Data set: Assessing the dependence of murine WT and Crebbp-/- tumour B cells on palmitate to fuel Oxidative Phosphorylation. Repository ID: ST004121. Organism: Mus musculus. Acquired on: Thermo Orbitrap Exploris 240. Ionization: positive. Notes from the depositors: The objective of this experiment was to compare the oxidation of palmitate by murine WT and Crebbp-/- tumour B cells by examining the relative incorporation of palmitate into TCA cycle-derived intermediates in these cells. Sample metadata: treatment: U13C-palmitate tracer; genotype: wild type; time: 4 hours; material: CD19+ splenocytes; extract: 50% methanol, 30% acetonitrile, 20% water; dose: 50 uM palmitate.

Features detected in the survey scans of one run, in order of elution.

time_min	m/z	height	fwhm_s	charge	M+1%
2.62	258.153	9.1e4	29	-	-
2.62	221.129	8.8e4	6	-	-
2.62	284.149	8.7e4	6	-	-
2.62	186.112	8.5e4	6	-	-
2.62	200.128	8.4e4	6	-	-
2.62	97.040	8.0e4	12	-	-
2.62	226.994	7.7e4	11	-	-
2.62	314.269	7.5e4	36	-	-
2.62	194.081	7.3e4	6	-	-
2.63	139.050	7.8e5	3	-	-
2.63	188.092	6.9e5	6	-	-
2.63	304.212	6.0e5	5	-	-
2.63	203.139	4.3e5	4	-	-
2.63	113.071	3.2e5	5	-	-
2.63	86.060	2.8e5	216	-	-
2.63	315.301	2.6e5	7	1	20
2.63	172.097	1.9e5	4	-	-
2.63	342.202	1.8e5	7	-	-
2.63	258.170	1.5e5	5	-	-
2.63	168.066	1.4e5	6	-	-
2.63	438.180	1.0e5	4	-	-
2.63	167.118	8.3e4	8	-	-
2.63	174.112	7.5e4	13	-	-
2.63	156.102	6.9e4	8	-	-
2.63	143.082	6.7e4	18	-	-
2.63	80.037	6.3e4	112	-	-
2.63	392.288	4.3e4	28	-	-
2.65	212.088	2.1e5	12	-	-
2.65	290.123	1.4e5	228	-	-
2.65	229.061	1.3e5	4	-	-
2.65	261.160	8.1e4	17	-	-
2.66	212.083	6.6e4	11	-	-
2.66	168.113	6.1e4	8	-	-
2.68	246.170	9.6e5	6	1	12
2.68	332.331	2.9e5	13	1	34
2.68	570.458	4.4e4	7	-	-
2.70	170.081	4.0e5	6	-	-
2.70	280.121	2.6e5	11	-	-
2.71	85.076	1.0e6	5	-	-
2.71	194.085	7.6e5	18	-	-
2.71	98.071	6.2e5	4	-	-
2.71	103.087	6.0e5	4	-	-
2.71	124.087	2.2e5	5	-	-
2.71	110.071	7.9e4	5	-	-
2.73	95.061	1.0e6	10	-	-
2.73	215.094	1.4e5	34	-	-
2.73	150.113	6.9e4	6	-	-
2.73	657.256	5.8e4	25	-	-
2.74	216.066	6.2e4	40	-	-
2.74	212.137	5.0e4	37	-	-
2.74	196.080	4.3e4	108	-	-
2.76	166.975	6.5e4	32	-	-
2.76	136.087	4.2e4	27	-	-
2.77	656.253	2.5e5	25	-	-
2.77	550.709	9.3e4	22	-	-
2.77	461.139	5.9e4	25	-	-
2.79	212.033	6.3e4	55	-	-
2.80	95.061	1.0e6	36	-	-
2.80	244.155	4.3e4	22	-	-
2.82	447.161	9.6e4	23	-	-
2.82	251.054	4.2e4	23	-	-
2.83	445.667	7.2e4	32	-	-
2.85	271.227	5.1e4	27	-	-
2.87	446.169	1.5e5	25	-	-
2.88	304.300	6.8e5	19	1	21
2.88	213.101	1.0e5	26	-	-
2.88	340.123	6.1e4	28	-	-
2.88	323.175	4.8e4	25	-	-
2.90	212.088	2.8e5	27	-	-
2.90	256.059	7.6e4	56	-	-
2.90	185.154	4.8e4	123	-	-
2.90	331.186	4.8e4	14	-	-
2.91	180.066	1.5e5	11	-	-
2.91	202.144	5.2e4	36	-	-
2.91	551.211	4.7e4	22	-	-
2.93	236.168	1.9e5	9	-	-
2.93	182.072	1.0e5	9	-	-
2.93	152.047	5.8e4	39	-	-
2.94	242.100	1.8e5	10	-	-
2.98	453.188	5.4e4	13	-	-
2.98	634.271	4.4e4	72	-	-
2.99	98.071	7.8e5	4	-	-
2.99	101.071	2.8e5	4	-	-
2.99	124.087	2.5e5	7	-	-
2.99	126.103	1.1e5	6	-	-
2.99	140.082	8.4e4	5	-	-
2.99	97.076	7.9e4	7	-	-
2.99	87.055	5.6e4	7	-	-
2.99	225.148	5.0e4	219	-	-
2.99	467.147	4.6e4	52	-	-
3.01	150.113	8.7e4	12	-	-
3.02	225.185	4.9e4	47	-	-
3.02	405.190	4.2e4	24	-	-
3.05	179.126	5.2e4	78	-	-
3.07	119.090	4.2e4	21	-	-
3.08	194.085	8.0e5	7	-	-
3.08	186.124	3.1e5	34	-	-
3.12	157.170	9.4e4	39	-	-
3.12	372.078	7.9e4	8	-	-
3.12	146.081	4.4e4	53	-	-
3.13	269.101	1.4e5	8	-	-
3.13	461.181	7.9e4	11	-	-
3.13	211.997	7.6e4	11	-	-
3.13	634.172	6.4e4	13	-	-
3.15	276.181	3.1e5	12	1	16
3.15	401.102	1.3e5	12	-	-
3.15	612.190	6.4e4	9	-	-
3.15	583.166	4.2e4	9	-	-
3.16	178.123	4.0e5	73	-	-
3.16	282.201	2.0e5	12	-	-
3.16	423.084	9.5e4	12	-	-
3.16	401.195	4.3e4	68	-	-
3.18	212.089	2.7e5	16	-	-
3.19	194.085	7.9e5	22	-	-
3.21	212.084	6.4e4	12	-	-
3.22	103.087	7.1e5	6	-	-
3.22	98.071	6.8e5	4	-	-
3.22	101.071	1.8e5	7	-	-
3.22	124.087	1.7e5	5	-	-
3.24	234.074	4.4e4	5	-	-
3.26	87.055	6.1e4	15	-	-
3.26	183.138	4.7e4	96	-	-
3.26	215.139	4.5e4	5	-	-
3.27	230.139	4.1e4	62	-	-
3.29	212.089	2.6e5	18	-	-
3.29	227.200	7.9e4	115	-	-
3.30	136.062	1.5e5	14	-	-
3.30	239.201	5.3e4	42	-	-
3.30	212.138	4.6e4	22	-	-
3.32	452.395	5.0e4	182	-	-
3.37	212.052	5.5e4	52	-	-
3.41	85.076	3.0e5	5	-	-
3.41	103.087	2.8e5	4	-	-
3.41	115.087	4.4e4	8	-	-
3.43	212.099	6.0e5	5	-	-
3.43	338.342	4.6e4	87	-	-
3.43	210.134	4.3e4	9	-	-
3.44	645.127	6.5e4	149	-	-
3.44	175.108	4.6e4	25	-	-
3.46	122.097	7.0e5	24	-	-
3.46	114.066	2.5e5	10	-	-
3.46	325.154	4.9e4	10	-	-
3.46	114.055	4.5e4	48	-	-
3.47	147.092	9.6e5	32	-	-
3.47	212.089	2.5e5	25	-	-
3.47	269.247	8.0e4	189	-	-
3.47	408.368	5.9e4	118	-	-
3.47	212.138	4.6e4	22	-	-
3.47	206.154	4.3e4	56	-	-
3.47	317.154	4.1e4	99	-	-
3.52	221.149	7.4e4	15	-	-
3.52	340.123	4.7e4	41	-	-
3.52	461.139	4.6e4	43	-	-
3.54	219.142	4.7e5	12	-	-
3.54	220.145	2.5e5	11	-	-
3.55	166.072	7.9e4	12	-	-
3.57	242.158	5.5e4	93	-	-
3.58	394.046	8.3e4	152	-	-
3.58	167.091	4.5e4	9	-	-
3.60	103.087	6.3e5	4	-	-
3.60	98.071	2.9e5	4	-	-
3.60	101.071	1.5e5	4	-	-
3.60	124.087	1.1e5	4	-	-
3.60	87.055	6.6e4	5	-	-
3.60	140.082	4.7e4	11	-	-
3.62	194.085	7.3e5	12	-	-
3.62	229.155	1.4e5	13	-	-
3.63	166.086	8.2e5	9	-	-
3.63	189.073	2.4e5	13	-	-
3.68	120.081	1.2e5	11	-	-
3.68	213.101	1.1e5	26	-	-
3.68	167.090	7.4e4	11	-	-
3.68	213.185	6.2e4	117	-	-
3.72	267.232	4.5e4	167	-	-
3.74	530.143	5.8e4	12	-	-
3.74	251.201	4.6e4	190	-	-
3.76	103.087	9.0e5	4	-	-
3.76	101.071	2.3e5	4	-	-
3.76	124.087	2.3e5	4	-	-
3.76	319.055	1.1e5	11	-	-
3.76	140.082	5.0e4	7	-	-
3.77	215.094	1.1e5	13	-	-
3.80	212.137	4.5e4	26	-	-
3.82	283.263	4.5e4	141	-	-
3.83	147.092	1.0e6	29	-	-
3.83	298.115	5.7e4	11	-	-
3.83	372.319	4.5e4	71	-	-
3.85	550.709	4.1e4	9	-	-
3.88	299.258	5.0e4	185	-	-
3.90	98.071	9.4e5	4	-	-
3.90	103.087	8.9e5	4	-	-
3.90	124.087	3.5e5	7	-	-
3.90	101.071	1.6e5	4	-	-
3.93	573.174	2.0e5	16	-	-
3.93	362.086	2.0e5	18	1	20
3.93	372.319	4.4e4	109	-	-
3.94	159.028	1.1e5	10	-	-
3.94	343.186	4.6e4	89	-	-
3.97	122.097	6.4e5	40	-	-
3.97	240.109	5.5e5	14	1	8
